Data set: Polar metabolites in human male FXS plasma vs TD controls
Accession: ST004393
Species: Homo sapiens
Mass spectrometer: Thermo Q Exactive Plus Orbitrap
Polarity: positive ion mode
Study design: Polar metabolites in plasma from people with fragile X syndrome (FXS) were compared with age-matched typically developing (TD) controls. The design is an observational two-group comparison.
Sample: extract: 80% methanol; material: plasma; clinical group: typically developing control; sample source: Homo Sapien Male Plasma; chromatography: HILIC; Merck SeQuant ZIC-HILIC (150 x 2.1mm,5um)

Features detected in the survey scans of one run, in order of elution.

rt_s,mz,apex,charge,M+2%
292,107.049,2.6e5,-,-
292,244.063,1.4e5,-,-
292,197.128,1.2e5,-,-
292,227.063,1.1e5,-,-
292,139.098,9.6e4,-,-
292,121.065,9.4e4,-,-
293,210.050,5.2e5,-,-
293,151.097,1.2e5,-,-
293,192.102,1.2e5,-,-
293,230.117,1.2e5,-,-
293,546.487,1.2e5,-,-
293,212.084,7.5e4,-,-
293,207.017,6.3e4,-,-
295,200.128,2.6e5,-,-
295,127.050,2.2e5,-,-
295,191.081,1.7e5,-,-
295,105.070,1.6e5,-,-
295,149.128,1.2e5,-,-
295,328.138,1.1e5,-,-
295,207.113,9.9e4,-,-
295,119.049,9.0e4,-,-
295,112.040,8.8e4,-,-
295,168.090,8.4e4,-,-
295,257.149,8.3e4,-,-
295,421.137,8.0e4,-,-
295,164.082,8.0e4,-,-
295,206.117,8.0e4,-,-
295,521.511,7.9e4,-,-
295,176.111,7.5e4,-,-
295,203.102,7.5e4,-,-
295,177.066,6.9e4,-,-
295,274.107,6.6e4,-,-
295,200.139,6.4e4,-,-
295,244.097,6.2e4,-,-
295,250.987,5.8e4,-,-
295,118.134,5.6e4,-,-
296,277.199,1.4e5,-,-
296,132.065,1.1e5,-,-
296,114.128,1.0e5,-,-
296,703.574,8.8e4,-,-
296,245.149,8.5e4,-,-
296,184.097,6.3e4,-,-
297,136.087,2.3e5,-,-
297,149.082,9.0e4,-,-
297,188.092,8.4e4,-,-
297,89.071,7.8e4,-,-
297,310.114,7.4e4,-,-
297,170.064,6.9e4,-,-
297,313.175,6.6e4,-,-
297,259.190,5.9e4,-,-
299,109.076,2.6e5,-,-
299,187.144,1.3e5,-,-
299,365.105,1.2e5,-,-
299,180.088,1.0e5,-,-
299,214.099,1.0e5,-,-
299,160.061,6.4e4,-,-
299,158.165,4.6e4,-,-
300,118.082,1.2e5,-,-
300,169.072,1.2e5,-,-
300,252.048,1.0e5,-,-
300,236.035,7.9e4,-,-
300,182.048,7.1e4,-,-
300,106.100,5.9e4,-,-
300,138.091,5.9e4,-,-
300,122.060,5.7e4,-,-
302,161.128,4.0e5,-,-
302,126.066,2.5e5,-,-
302,294.154,2.2e5,-,-
302,150.102,1.1e5,-,-
302,405.199,1.0e5,-,-
302,119.118,1.0e5,-,-
302,316.136,9.5e4,-,-
302,192.138,9.1e4,-,-
302,203.139,8.7e4,-,-
302,207.124,7.0e4,-,-
302,238.118,6.2e4,-,-
303,137.059,2.0e5,-,-
303,118.090,1.4e5,-,-
303,229.118,1.1e5,-,-
303,180.102,1.1e5,-,-
303,182.104,8.8e4,-,-
303,215.102,8.5e4,-,-
303,182.081,7.3e4,-,-
303,165.066,6.3e4,-,-
303,227.102,6.2e4,-,-
303,206.092,5.8e4,-,-
303,157.061,4.8e4,-,-
305,88.112,3.7e5,-,-
305,190.050,1.4e5,-,-
305,195.088,8.7e4,-,-
305,200.237,7.9e4,-,-
305,136.056,6.8e4,-,-
305,189.159,5.1e4,-,-
306,143.118,3.1e5,-,-
306,128.954,1.4e5,-,-
306,175.002,1.3e5,-,-
306,223.107,9.5e4,-,-
306,167.101,7.2e4,-,-
306,158.040,7.1e4,-,-
306,100.087,6.5e4,-,-
306,119.060,6.2e4,-,-
306,113.090,4.5e4,-,-
307,232.040,2.0e5,-,-
307,131.082,9.2e4,-,-
307,118.092,5.5e4,-,-
309,113.071,3.1e5,-,-
309,173.128,3.1e5,-,-
309,261.087,6.8e4,-,-
309,144.927,5.1e4,-,-
310,200.176,1.7e5,-,-
310,152.070,1.4e5,-,-
310,172.097,1.0e5,-,-
310,183.077,5.3e4,-,-
312,120.102,2.2e5,-,-
312,217.118,1.5e5,-,-
312,146.137,7.9e4,-,-
312,177.113,6.9e4,-,-
312,445.164,5.6e4,-,-
312,214.143,5.1e4,-,-
313,163.086,1.2e5,-,-
313,355.368,1.1e5,-,-
313,102.066,6.5e4,-,-
313,158.165,5.7e4,-,-
315,181.039,8.7e4,-,-
315,73.085,6.7e4,-,-
315,184.068,5.2e4,-,-
316,159.149,1.3e5,-,-
316,182.058,9.9e4,-,-
316,156.149,8.0e4,-,-
316,175.086,7.0e4,-,-
317,192.065,3.3e5,-,-
317,136.076,1.4e5,-,-
317,140.013,1.1e5,-,-
317,165.062,1.1e5,-,-
317,86.100,1.1e5,-,-
317,226.118,8.2e4,-,-
317,112.112,7.7e4,-,-
317,370.233,7.4e4,-,-
317,133.133,4.9e4,-,-
319,133.099,1.4e5,-,-
319,225.144,6.9e4,-,-
319,301.118,6.4e4,-,-
319,280.186,6.1e4,-,-
319,87.094,5.9e4,-,-
320,333.144,1.2e5,-,-
320,221.092,1.2e5,-,-
320,86.100,1.1e5,-,-
320,108.081,7.2e4,-,-
320,342.169,6.9e4,-,-
320,759.572,6.7e4,-,-
320,186.076,5.5e4,-,-
322,98.097,5.2e5,-,-
322,269.124,4.9e5,-,-
322,129.139,2.4e5,-,-
322,94.065,2.2e5,-,-
322,140.070,1.4e5,-,-
322,107.967,1.3e5,-,-
322,284.196,9.6e4,-,-
322,319.054,9.0e4,-,-
322,152.057,8.2e4,-,-
322,291.106,6.0e4,-,-
322,156.138,5.0e4,-,-
323,250.093,4.9e5,-,-
323,150.077,3.8e5,-,-
323,262.164,2.6e5,-,-
323,132.106,1.8e5,-,-
323,210.079,1.7e5,-,-
323,240.123,1.2e5,-,-
323,109.064,8.6e4,-,-
323,187.071,8.6e4,-,-
323,348.070,7.3e4,-,-
323,177.066,6.3e4,-,-
323,196.097,6.0e4,-,-
325,161.092,2.3e5,-,-
325,129.066,2.0e5,-,-
325,107.061,1.9e5,-,-
325,174.097,1.1e5,-,-
325,170.096,1.0e5,-,-
325,148.087,9.0e4,-,-
325,196.108,7.8e4,-,-
325,72.045,7.3e4,-,-
325,421.173,7.0e4,-,-
325,247.106,6.8e4,-,-
325,248.077,6.1e4,-,-
325,216.066,5.7e4,-,-
325,240.170,5.1e4,-,-
326,176.066,2.4e5,-,-
326,160.097,2.1e5,-,-
326,200.164,6.7e4,-,-
328,227.113,2.0e5,-,-
328,205.119,1.9e5,-,-
328,162.076,1.7e5,-,-
328,184.181,1.4e5,-,-
328,222.112,1.3e5,-,-
328,210.112,1.3e5,-,-
328,219.170,1.2e5,-,-
328,132.149,1.1e5,-,-
328,204.087,1.0e5,-,-
328,251.054,1.0e5,-,-
328,144.138,9.4e4,-,-
328,225.123,9.0e4,-,-
328,130.106,8.7e4,-,-
328,616.176,8.4e4,-,-
328,135.092,8.3e4,-,-
328,161.071,8.2e4,-,-
328,178.097,7.6e4,-,-
328,310.114,5.9e4,-,-
328,365.206,5.9e4,-,-
328,88.095,5.2e4,-,-
329,134.081,2.4e5,-,-
329,184.108,1.4e5,-,-
329,198.123,1.1e5,-,-
329,151.097,1.1e5,-,-
329,210.123,1.0e5,-,-
329,202.108,8.4e4,-,-
329,114.078,7.2e4,-,-
329,180.129,6.9e4,-,-
329,108.045,6.8e4,-,-
329,128.954,6.7e4,-,-
330,162.102,1.8e5,-,-
330,204.096,1.6e5,-,-
330,196.133,1.3e5,-,-
330,190.097,1.2e5,-,-
330,208.133,1.1e5,-,-
330,207.130,1.0e5,-,-
330,222.123,9.9e4,-,-
330,166.134,7.7e4,-,-
330,179.093,7.2e4,-,-
330,112.112,5.5e4,-,-
330,252.191,5.2e4,-,-
332,145.049,3.5e5,-,-
332,198.087,3.1e5,-,-
332,205.120,2.7e5,-,-
332,130.050,2.0e5,-,-
332,170.129,2.0e5,-,-
332,179.063,1.9e5,-,-
332,122.071,1.9e5,-,-
332,185.128,1.5e5,-,-
332,168.113,1.5e5,-,-
332,176.118,1.0e5,-,-
332,208.108,9.6e4,-,-
332,167.118,9.5e4,-,-
332,381.079,8.5e4,-,-
332,140.126,7.5e4,-,-
332,209.128,7.3e4,-,-
333,112.051,2.8e5,-,-
333,151.086,2.1e5,-,-
333,142.097,1.9e5,-,-
333,182.129,1.7e5,-,-
333,360.179,1.5e5,-,-
333,142.105,9.9e4,-,-
333,182.092,9.8e4,-,-
333,87.056,9.3e4,-,-
333,164.118,9.0e4,-,-
333,207.124,6.2e4,-,-
335,195.122,2.1e5,-,-
335,343.200,1.5e5,-,-
335,283.069,1.5e5,-,-
335,82.066,1.3e5,-,-
335,278.247,1.0e5,-,-
335,163.111,1.0e5,-,-
336,70.066,3.1e5,-,-
336,416.373,1.3e5,-,-
338,210.196,1.7e5,-,-
339,174.112,1.6e5,-,-
339,225.144,1.1e5,-,-
340,303.191,2.0e5,-,-
340,168.149,1.5e5,-,-
340,90.055,1.3e5,-,-
340,333.168,9.7e4,-,-
342,118.713,1.9e5,-,-
342,105.045,1.6e5,-,-
342,247.092,1.2e5,-,-
343,138.049,4.0e5,-,-
343,221.186,3.5e5,-,-
343,223.165,3.4e5,-,-
343,176.139,3.3e5,-,-
343,288.191,3.3e5,-,-
343,321.201,2.4e5,-,-
343,117.465,1.5e5,-,-
343,109.063,1.5e5,-,-
343,460.148,1.3e5,-,-
343,105.104,1.1e5,-,-
343,97.178,9.4e4,-,-
345,102.055,3.9e5,-,-
345,277.061,3.7e5,-,-
345,295.201,3.7e5,-,-
345,198.079,3.0e5,-,-
345,175.071,1.8e5,-,-
345,236.073,1.7e5,-,-
345,182.165,1.6e5,-,-
345,189.068,1.2e5,-,-
346,365.105,2.1e5,-,-
346,428.275,1.9e5,-,-
347,164.092,4.7e5,-,-
347,119.094,2.1e5,-,-
347,87.027,1.7e5,-,-
349,175.086,1.1e5,-,-
349,445.164,9.3e4,-,-
350,227.079,5.0e5,-,-
350,159.113,4.5e5,-,-
350,170.060,3.4e5,-,-
350,251.117,2.4e5,-,-
350,130.065,1.6e5,-,-
350,216.084,1.6e5,-,-
350,210.123,1.4e5,-,-
350,140.071,1.3e5,-,-
352,248.149,2.6e5,-,-
352,130.050,1.6e5,-,-
352,316.190,1.2e5,-,-
352,134.117,1.2e5,-,-
353,249.102,1.4e5,-,-
353,215.081,1.1e5,-,-
353,270.217,1.0e5,-,-
353,157.076,8.9e4,-,-
353,177.138,5.5e4,-,-
355,188.128,2.0e5,-,-
355,126.066,1.9e5,-,-
355,267.112,1.9e5,-,-
355,339.373,1.8e5,-,-
355,190.077,1.6e5,-,-
355,265.097,1.1e5,-,-
355,295.107,1.1e5,-,-
356,169.076,4.6e5,1,-
356,269.128,1.3e5,-,-
356,100.051,1.3e5,-,-
356,283.074,1.3e5,-,-
356,179.154,1.2e5,-,-
356,248.233,8.7e4,-,-
356,222.123,7.9e4,-,-
356,128.126,7.8e4,-,-
356,212.212,5.3e4,-,-
357,183.091,2.1e5,-,-
357,180.138,1.5e5,-,-
357,121.040,1.5e5,-,-
357,142.050,1.2e5,-,-
357,760.583,9.0e4,-,-
357,703.573,8.9e4,-,-
359,136.043,2.9e5,-,-
359,185.071,1.1e5,-,-
359,207.017,6.0e4,-,-
360,263.123,3.1e5,-,-
360,280.139,2.4e5,-,-
360,180.006,1.0e5,-,-
360,73.029,7.8e4,-,-
360,112.112,7.0e4,-,-
360,117.139,6.8e4,-,-
360,215.157,6.3e4,-,-
362,136.021,1.5e5,-,-
362,175.108,9.1e4,-,-
362,96.064,8.1e4,-,-
362,106.053,5.0e4,-,-
363,176.011,2.3e5,-,-
363,161.128,2.1e5,-,-
363,137.046,1.3e5,-,-
363,204.087,1.2e5,-,-
363,246.108,1.2e5,-,-
363,302.120,1.1e5,-,-
363,240.142,5.8e4,-,-
365,172.116,3.5e5,-,-
365,178.086,2.9e5,-,-
365,183.079,9.0e4,-,-
365,201.087,8.5e4,-,-
365,275.160,7.5e4,-,-
365,103.087,6.0e4,-,-
366,158.129,4.0e5,-,-
366,190.107,2.6e5,-,-
366,130.061,1.3e5,-,-
366,245.160,1.3e5,-,-
366,173.128,1.2e5,-,-
366,228.071,9.6e4,-,-
366,200.058,8.7e4,-,-
366,142.086,8.4e4,-,-
366,119.086,8.1e4,-,-
366,174.112,7.7e4,-,-
366,117.066,6.1e4,-,-
366,313.175,6.1e4,-,-
367,120.066,5.0e5,-,-
367,257.258,6.5e4,-,-
369,159.076,1.6e5,-,-
369,204.134,1.3e5,-,-
369,146.129,8.2e4,-,-
369,114.078,6.8e4,-,-
369,119.060,6.6e4,-,-
369,400.244,5.4e4,-,-
369,222.181,4.9e4,-,-
370,184.108,1.2e5,-,-
370,128.090,9.6e4,-,-
370,355.368,8.2e4,-,-
370,230.102,4.9e4,-,-
372,267.058,2.2e5,-,-
372,261.144,1.5e5,-,-
372,193.118,1.2e5,-,-
372,452.880,7.1e4,-,-
372,295.129,7.1e4,-,-
372,172.144,6.6e4,-,-
373,244.049,1.2e5,-,-
373,182.048,1.0e5,-,-
373,88.073,6.6e4,-,-
373,160.062,5.8e4,-,-
